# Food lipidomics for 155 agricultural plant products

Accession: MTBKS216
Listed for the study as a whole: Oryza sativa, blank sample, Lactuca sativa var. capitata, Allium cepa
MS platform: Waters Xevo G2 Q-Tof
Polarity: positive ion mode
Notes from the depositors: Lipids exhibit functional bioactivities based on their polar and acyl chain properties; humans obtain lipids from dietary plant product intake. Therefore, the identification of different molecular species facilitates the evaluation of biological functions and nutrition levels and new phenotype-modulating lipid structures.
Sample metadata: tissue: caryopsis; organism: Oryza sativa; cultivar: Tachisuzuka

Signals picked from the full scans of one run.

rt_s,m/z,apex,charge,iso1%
40,285.1711,7.6e2,-,-
40,215.1320,6.2e2,-,-
40,330.2636,6.0e2,-,-
40,213.1146,1.1e3,-,-
40,201.1133,1.1e3,-,-
40,129.0985,1.1e3,-,-
40,205.0865,9.1e2,-,-
40,276.1496,6.7e2,-,-
41,139.0508,1.0e3,-,-
41,255.1980,6.0e2,-,-
41,219.1359,6.0e2,-,-
41,260.1495,1.2e3,-,-
41,223.1340,7.7e2,-,-
41,251.1908,7.5e2,-,-
41,167.0708,6.8e2,-,-
41,288.1751,6.7e2,-,-
41,211.1360,1.8e3,-,-
41,253.1450,1.0e3,-,-
41,141.0914,8.5e2,-,-
41,213.1526,8.3e2,-,-
41,269.2475,7.2e2,-,-
41,258.1324,6.4e2,-,-
41,318.2112,1.5e3,-,-
41,170.1295,1.2e3,-,-
41,280.1657,1.1e3,-,-
41,127.1116,6.7e2,-,-
41,169.1239,6.3e2,-,-
42,225.1101,9.9e2,-,-
42,230.2461,1.6e3,-,-
42,195.1426,8.4e2,-,-
42,297.2360,7.2e2,-,-
42,197.1545,6.8e2,-,-
42,225.1506,6.3e2,-,-
42,255.1217,1.3e3,-,-
42,271.1509,7.5e2,-,-
42,229.1079,7.3e2,-,-
42,267.1608,7.1e2,-,-
42,237.1717,6.8e2,-,-
42,171.1509,9.7e2,-,-
43,213.1101,1.1e3,-,-
43,295.2247,6.8e2,-,-
43,171.1474,1.1e3,-,-
43,313.2263,9.9e2,-,-
43,209.1158,9.9e2,-,-
43,225.1922,7.1e2,-,-
43,304.1775,6.7e2,-,-
43,241.1420,1.0e3,-,-
43,201.1143,7.6e2,-,-
44,225.1486,6.5e2,-,-
44,195.1372,9.6e2,-,-
44,272.1487,7.9e2,-,-
44,280.1607,6.4e2,-,-
44,230.2498,1.5e3,-,-
44,123.0808,1.5e3,-,-
44,171.1025,1.2e3,-,-
44,205.0865,1.1e3,-,-
44,243.1241,7.8e2,-,-
45,256.2324,1.4e3,-,-
45,228.1977,1.0e3,-,-
45,269.1384,8.4e2,-,-
45,237.1437,8.1e2,-,-
45,179.1062,7.2e2,-,-
45,269.1725,9.5e2,-,-
45,165.0888,7.7e2,-,-
45,251.1299,6.0e2,-,-
46,137.0968,1.0e3,-,-
46,346.2244,7.8e2,-,-
46,209.1510,7.0e2,-,-
46,239.1303,9.5e2,-,-
46,251.1781,6.7e2,-,-
46,151.0964,6.5e2,-,-
46,139.0494,1.0e3,-,-
46,251.1259,6.1e2,-,-
47,262.1601,1.4e3,-,-
47,229.1442,1.3e3,-,-
47,288.1806,1.2e3,-,-
47,269.1799,1.1e3,-,-
47,271.1553,8.8e2,-,-
47,195.1228,7.4e2,-,-
47,225.1549,7.3e2,-,-
47,139.1117,7.0e2,-,-
48,246.1722,9.5e2,-,-
48,269.2493,8.4e2,-,-
48,201.1170,8.3e2,-,-
48,195.1012,7.8e2,-,-
48,225.1122,1.5e3,-,-
48,223.1326,9.9e2,-,-
48,227.2014,9.7e2,-,-
48,271.1984,9.1e2,-,-
48,103.9554,7.2e2,-,-
48,265.1360,6.3e2,-,-
48,165.0926,6.0e2,-,-
48,119.0892,9.3e2,-,-
48,318.1921,7.1e2,-,-
48,223.1361,7.1e2,-,-
48,391.2801,6.9e2,-,-
48,215.1297,6.8e2,-,-
48,295.1905,6.7e2,-,-
48,129.0589,6.4e2,-,-
48,194.1186,7.2e2,-,-
48,199.1010,6.9e2,-,-
48,330.2635,6.6e2,-,-
49,170.1285,1.8e3,1,17
49,295.2274,1.1e3,-,-
49,213.1501,1.0e3,-,-
49,115.0758,8.6e2,-,-
49,119.0920,6.8e2,-,-
49,218.1382,6.3e2,-,-
49,213.1119,1.2e3,-,-
49,269.2457,9.0e2,1,26
49,185.0800,8.6e2,-,-
49,187.1010,5.9e2,-,-
49,199.1703,1.3e3,-,-
49,267.1536,9.3e2,-,-
49,225.1465,7.0e2,-,-
49,293.1681,9.1e2,-,-
49,243.1241,8.8e2,-,-
49,211.0939,7.6e2,-,-
49,169.1252,7.5e2,-,-
49,239.1619,6.6e2,-,-
50,316.2022,1.2e3,1,34
50,197.1536,1.0e3,-,-
50,276.1442,7.3e2,-,-
50,251.1877,1.3e3,-,-
50,188.9625,1.0e3,-,-
50,245.1381,7.1e2,-,-
50,227.1964,6.0e2,-,-
50,229.1420,1.5e3,-,-
50,269.1410,1.1e3,-,-
50,197.1193,1.1e3,-,-
50,211.0971,9.9e2,-,-
50,335.2151,9.7e2,-,-
50,227.2073,7.7e2,-,-
50,101.0603,7.3e2,-,-
50,187.0965,6.5e2,-,-
50,151.1136,6.0e2,-,-
50,155.1077,1.4e3,-,-
50,255.1588,1.3e3,-,-
50,227.1645,9.4e2,-,-
50,195.1043,8.8e2,-,-
50,199.0978,7.5e2,-,-
51,288.1840,1.2e3,-,-
51,183.1389,7.8e2,-,-
51,293.2006,7.5e2,-,-
51,260.1507,1.3e3,-,-
51,335.2263,7.1e2,-,-
51,316.2094,6.4e2,-,-
51,251.1292,6.2e2,-,-
51,228.1938,1.7e3,-,-
51,103.9510,8.8e2,-,-
51,137.0993,6.4e2,-,-
51,257.1454,6.3e2,-,-
52,253.1412,1.1e3,-,-
52,129.1033,7.7e2,-,-
52,171.1483,1.7e3,-,-
52,203.1328,8.1e2,-,-
52,225.1512,7.8e2,-,-
52,269.1768,7.3e2,-,-
52,295.1952,6.9e2,-,-
52,111.0791,6.5e2,-,-
52,274.1603,8.5e2,-,-
52,229.1060,7.2e2,-,-
52,283.1521,6.0e2,-,-
52,235.1668,6.0e2,-,-
52,269.2499,6.0e2,-,-
52,246.1672,1.2e3,-,-
52,139.0501,9.6e2,-,-
52,115.0783,8.8e2,-,-
53,286.1669,7.7e2,-,-
53,207.1611,7.1e2,-,-
53,211.0928,6.8e2,-,-
53,253.1806,6.4e2,-,-
53,197.1562,6.1e2,-,-
53,288.1805,9.2e2,-,-
53,293.1755,6.5e2,-,-
53,391.2849,8.6e2,-,-
53,267.1292,8.6e2,-,-
53,319.2264,6.1e2,-,-
54,211.1036,6.1e2,-,-
54,229.1814,9.2e2,-,-
54,285.2177,9.2e2,-,-
54,137.0949,6.9e2,-,-
54,165.0920,6.5e2,-,-
54,181.1235,1.0e3,-,-
54,171.1004,9.7e2,-,-
54,285.1732,6.0e2,-,-
54,260.1472,1.3e3,-,-
54,179.1084,1.1e3,-,-
54,197.1153,1.1e3,-,-
54,274.1684,8.4e2,-,-
54,303.2292,6.4e2,-,-
55,225.1883,6.7e2,-,-
55,165.1237,6.1e2,-,-
55,241.1466,9.2e2,-,-
55,262.1658,8.9e2,-,-
55,170.1323,1.2e3,-,-
55,255.1947,8.3e2,-,-
55,195.1433,6.9e2,-,-
55,149.9315,1.3e3,-,-
55,281.1765,7.0e2,-,-
55,316.1907,6.9e2,-,-
55,113.0597,6.3e2,-,-
56,239.1279,1.0e3,-,-
56,151.1026,6.1e2,-,-
56,253.1420,1.2e3,-,-
56,301.2172,7.0e2,-,-
56,245.1356,6.4e2,-,-
57,283.1568,7.7e2,-,-
57,153.1288,6.8e2,-,-
57,285.2227,6.4e2,-,-
57,269.2503,1.2e3,-,-
57,182.1908,1.1e3,-,-
57,111.0822,7.5e2,-,-
57,195.1025,6.4e2,-,-
57,337.2356,6.4e2,-,-
57,229.0996,1.2e3,-,-
57,171.1519,1.1e3,-,-
57,267.1242,7.7e2,-,-
57,197.1528,7.0e2,-,-
57,169.1219,6.6e2,-,-
57,283.1517,6.2e2,-,-
57,151.0976,1.0e3,-,-
57,213.1459,9.7e2,-,-
57,325.1980,8.8e2,-,-
57,276.1832,6.4e2,-,-
57,239.2013,6.1e2,-,-
58,185.1184,1.0e3,-,-
58,245.1395,9.8e2,-,-
58,335.2219,8.4e2,-,-
58,271.1507,7.7e2,-,-
58,262.1609,6.4e2,-,-
58,204.1218,8.2e2,-,-
58,225.1482,7.4e2,-,-
58,295.1891,7.2e2,-,-
58,213.1515,7.2e2,-,-
58,215.1267,6.8e2,-,-
58,267.1162,6.0e2,-,-
58,274.1652,9.5e2,-,-
58,188.9586,1.3e3,-,-
58,157.0874,1.3e3,-,-
58,269.2462,1.3e3,-,-
58,244.1540,9.8e2,-,-
58,199.1314,8.7e2,-,-
58,304.1704,7.9e2,-,-
58,185.0831,6.4e2,-,-
58,251.1247,6.2e2,-,-
59,115.0749,1.5e3,-,-
59,297.2354,1.4e3,1,21
59,197.1183,9.2e2,-,-
59,218.1396,5.9e2,-,-
59,228.1979,1.7e3,-,-
59,353.2748,1.0e3,-,-
59,193.1233,6.1e2,-,-
59,195.0980,5.9e2,-,-
60,274.1634,1.2e3,-,-
60,353.2620,1.2e3,-,-
60,119.0890,1.0e3,-,-
60,302.1969,8.5e2,-,-
60,255.1929,7.2e2,-,-
60,279.2304,7.0e2,-,-
60,309.2200,6.1e2,-,-
60,295.2233,1.2e3,-,-
60,139.0739,1.2e3,-,-
60,288.1789,1.1e3,-,-
60,139.0467,9.6e2,-,-
60,297.2416,9.2e2,1,31
60,277.2150,6.7e2,-,-
60,155.1049,1.4e3,-,-
60,246.1685,1.0e3,-,-
60,181.0833,8.0e2,-,-
60,181.1203,7.1e2,-,-
60,173.1159,6.3e2,-,-
60,187.0915,5.9e2,-,-
60,197.1153,1.0e3,-,-
60,257.2118,6.6e2,-,-
60,285.1731,6.0e2,-,-
60,127.0718,5.9e2,-,-
61,195.1166,9.9e2,-,-
61,330.2632,8.4e2,-,-
61,203.1288,7.3e2,-,-
61,243.1229,6.7e2,-,-
61,109.0642,6.2e2,-,-
61,211.0959,1.0e3,-,-
61,227.2005,9.1e2,-,-
61,225.1957,7.3e2,-,-
61,170.0891,7.0e2,-,-
61,300.1804,6.3e2,-,-
61,318.1858,1.5e3,-,-
61,190.9554,1.1e3,-,-
61,315.2518,1.1e3,-,-
61,272.1799,7.8e2,-,-
61,205.0848,1.8e3,-,-
61,115.0708,1.5e3,-,-
61,272.1494,7.0e2,-,-
61,285.1592,6.9e2,-,-
62,241.1435,1.0e3,-,-
62,239.1253,9.7e2,-,-
62,195.1402,6.7e2,-,-
62,183.1375,6.2e2,-,-
62,185.1164,1.2e3,-,-
62,185.0774,7.7e2,-,-
62,304.1756,6.7e2,-,-
62,170.1251,1.8e3,-,-
62,201.1097,9.2e2,-,-
62,271.1478,8.0e2,-,-
62,283.1573,7.6e2,-,-
62,111.0763,6.9e2,-,-
62,318.1896,6.4e2,-,-
62,151.0935,6.1e2,-,-
62,209.0812,5.9e2,-,-
63,190.9583,1.2e3,-,-
63,267.1560,9.9e2,-,-
63,141.0898,9.9e2,-,-
63,311.2946,9.3e2,-,-
63,134.1133,7.2e2,-,-
63,251.1627,6.0e2,-,-
63,229.1413,1.6e3,-,-
63,149.9286,1.5e3,-,-
63,294.2009,8.1e2,-,-
63,157.0884,7.7e2,-,-
63,245.1377,9.4e2,-,-
63,221.1131,6.3e2,-,-
63,239.1604,5.9e2,-,-
63,260.1479,1.3e3,-,-
63,251.1797,9.0e2,-,-
63,271.1532,8.3e2,-,-
63,199.0933,8.0e2,-,-
64,239.1287,1.1e3,-,-
64,201.1117,9.8e2,-,-
64,129.1007,8.3e2,-,-
64,165.0858,6.9e2,-,-
64,171.0993,1.5e3,-,-
64,123.0790,1.3e3,-,-
64,391.2860,9.3e2,-,-
64,239.1223,9.2e2,-,-
64,237.1477,8.6e2,-,-
64,195.1203,6.0e2,-,-
64,255.1537,1.1e3,-,-
64,267.1155,1.1e3,-,-
64,280.1594,6.5e2,-,-
65,179.1051,8.0e2,-,-
65,217.1047,6.3e2,-,-
65,301.2144,6.1e2,-,-
65,257.1334,6.0e2,-,-
65,251.1894,8.9e2,-,-
65,193.1211,7.4e2,-,-
65,251.1638,7.1e2,-,-
65,227.2006,1.1e3,-,-
65,115.0745,8.0e2,-,-
65,155.0703,6.6e2,-,-
65,213.1456,9.7e2,-,-
65,121.1002,7.6e2,-,-
65,283.1519,7.5e2,-,-
65,269.1725,6.4e2,-,-
65,251.1295,6.1e2,-,-
65,218.1395,6.0e2,-,-
66,255.1567,1.2e3,-,-
66,167.1054,1.2e3,-,-
66,157.0848,1.2e3,-,-
66,193.1190,7.7e2,-,-
66,109.0998,6.8e2,-,-
66,187.1268,6.2e2,-,-
66,209.1159,1.2e3,-,-
66,137.0947,1.1e3,-,-
66,223.1330,9.3e2,-,-
66,241.1412,8.2e2,-,-
66,311.2941,7.5e2,-,-
66,195.1096,7.3e2,-,-
66,195.1379,1.1e3,-,-
66,262.1645,8.5e2,-,-
66,318.1951,8.2e2,-,-
66,213.1495,7.8e2,-,-
66,218.1350,6.7e2,-,-
66,271.1831,6.6e2,-,-
66,187.0966,6.5e2,-,-
66,101.0605,6.4e2,-,-
66,193.1536,6.3e2,-,-
67,201.1135,1.1e3,-,-
67,113.0562,7.4e2,-,-
67,283.1576,9.6e2,-,-
67,353.2696,9.1e2,-,-
67,280.1650,8.0e2,-,-
67,197.1529,7.7e2,-,-
67,244.1516,1.1e3,-,-
67,171.1003,1.0e3,-,-
67,274.1666,9.9e2,-,-
67,271.1564,9.6e2,-,-
67,255.1204,7.3e2,-,-
67,269.1342,6.7e2,-,-
67,179.1077,6.6e2,-,-
67,228.1945,1.8e3,1,20
67,262.1626,1.1e3,-,-
67,204.1221,9.6e2,-,-
67,234.1294,7.1e2,-,-
67,101.0572,6.5e2,-,-
68,267.1555,1.0e3,-,-
68,193.1451,7.3e2,-,-
68,255.1963,6.1e2,-,-
68,246.1642,7.7e2,-,-
68,241.1452,1.2e3,-,-
